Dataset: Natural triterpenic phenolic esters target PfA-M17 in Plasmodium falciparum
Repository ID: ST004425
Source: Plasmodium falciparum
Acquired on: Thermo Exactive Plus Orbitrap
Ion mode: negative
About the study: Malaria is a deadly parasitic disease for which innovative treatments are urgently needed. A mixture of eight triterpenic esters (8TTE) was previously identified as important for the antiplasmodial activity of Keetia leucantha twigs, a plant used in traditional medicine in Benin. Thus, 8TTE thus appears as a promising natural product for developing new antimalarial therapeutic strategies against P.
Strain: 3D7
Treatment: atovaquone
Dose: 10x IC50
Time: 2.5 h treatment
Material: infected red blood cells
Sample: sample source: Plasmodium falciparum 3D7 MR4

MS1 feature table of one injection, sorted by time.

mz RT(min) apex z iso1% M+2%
573.409 17.86 1.6e6 1 37 7
533.415 17.87 1.9e6 1 29 5
270.206 17.87 1.5e6 1 16 -
547.430 17.87 9.7e5 1 34 -
406.277 17.87 6.6e5 1 17 -
581.451 17.87 6.5e5 1 30 -
601.513 17.88 1.1e6 1 40 -
584.498 17.88 9.2e5 1 38 -
320.206 17.88 7.3e5 1 17 -
530.404 17.88 5.3e5 1 34 -
545.415 17.88 5.3e5 1 33 -
384.237 17.88 4.8e5 1 22 -
353.279 17.89 1.9e6 1 20 -
362.270 17.89 9.0e5 1 22 13
327.264 17.89 4.8e5 - - -
557.414 17.90 2.9e6 1 32 6
529.420 17.90 2.1e6 1 29 -
289.164 17.90 1.7e6 1 13 19
270.134 17.90 1.4e6 1 12 -
301.212 17.90 1.3e6 1 15 -
483.305 17.90 6.0e5 1 31 -
459.378 17.90 4.9e5 1 28 -
515.440 17.90 3.8e5 - - -
585.518 17.91 1.8e6 1 31 -
300.260 17.91 7.2e5 - - -
599.461 17.91 5.1e5 1 32 -
509.430 17.91 5.0e5 1 34 35
510.425 17.91 4.3e5 1 41 -
514.409 17.92 2.4e6 1 27 -
260.149 17.92 2.2e6 1 14 -
344.206 17.92 1.1e6 1 24 -
526.456 17.92 8.8e5 1 32 -
569.507 17.92 6.4e5 - - -
496.399 17.92 4.7e5 - - -
598.477 17.92 4.1e5 - - -
285.251 17.93 8.7e5 - - -
344.243 17.93 7.7e5 - - -
543.399 17.93 5.9e5 1 33 -
558.446 17.93 4.5e5 1 36 -
571.466 17.93 4.1e5 - - -
511.409 17.94 2.5e6 1 31 -
568.503 17.94 2.3e6 1 19 -
289.211 17.94 2.2e6 1 19 -
514.456 17.94 2.1e6 1 33 -
390.282 17.94 2.1e6 1 18 -
330.191 17.94 1.0e6 - - -
499.410 17.94 9.9e5 1 31 -
458.347 17.94 8.8e5 1 29 -
555.435 17.94 8.4e5 1 37 -
460.362 17.94 8.2e5 1 29 -
320.234 17.94 6.8e5 - - -
285.268 17.94 6.7e5 - - -
332.206 17.94 6.4e5 - - -
610.550 17.94 6.2e5 1 42 -
516.424 17.94 5.2e5 - - -
457.363 17.94 5.1e5 - - -
252.196 17.94 5.1e5 - - -
545.451 17.94 5.0e5 - - -
582.482 17.94 4.7e5 1 35 -
481.399 17.94 4.4e5 - - -
331.222 17.94 4.2e5 - - -
443.383 17.95 4.3e6 1 25 5
527.404 17.95 4.0e6 1 31 -
542.451 17.95 3.5e6 1 35 -
543.435 17.95 2.8e6 1 33 -
385.305 17.95 2.5e6 1 23 -
531.435 17.95 2.3e6 1 30 -
366.261 17.95 1.5e6 1 21 -
653.556 17.95 1.2e6 1 46 -
344.279 17.95 1.1e6 - - -
528.435 17.95 1.0e6 1 35 -
583.466 17.95 9.4e5 1 27 -
304.175 17.95 8.9e5 1 19 -
591.505 17.95 8.7e5 1 38 -
389.286 17.95 8.6e5 1 23 44
326.232 17.95 8.1e5 1 21 -
302.159 17.95 5.9e5 - - -
285.252 17.95 5.9e5 - - -
524.404 17.95 5.6e5 1 31 -
587.461 17.95 5.6e5 - - -
380.246 17.95 5.5e5 - - -
482.203 17.95 5.3e5 - - -
499.337 17.95 5.2e5 - - -
314.269 17.95 4.8e5 - - -
495.415 17.95 4.4e5 - - -
421.342 17.95 4.4e5 - - -
444.367 17.95 4.3e5 - - -
585.482 17.95 4.1e5 - - -
539.441 17.95 4.1e5 - - -
555.472 17.95 4.0e5 - - -
428.311 17.96 4.3e6 1 22 -
257.186 17.96 2.1e6 1 17 -
508.410 17.96 1.9e6 1 27 -
499.446 17.96 8.3e5 1 41 -
254.175 17.96 6.0e5 - - -
278.152 17.96 5.2e5 - - -
456.295 17.96 5.1e5 - - -
515.331 17.96 3.7e5 - - -
318.190 17.97 1.5e6 1 14 -
485.357 17.97 1.4e6 1 30 -
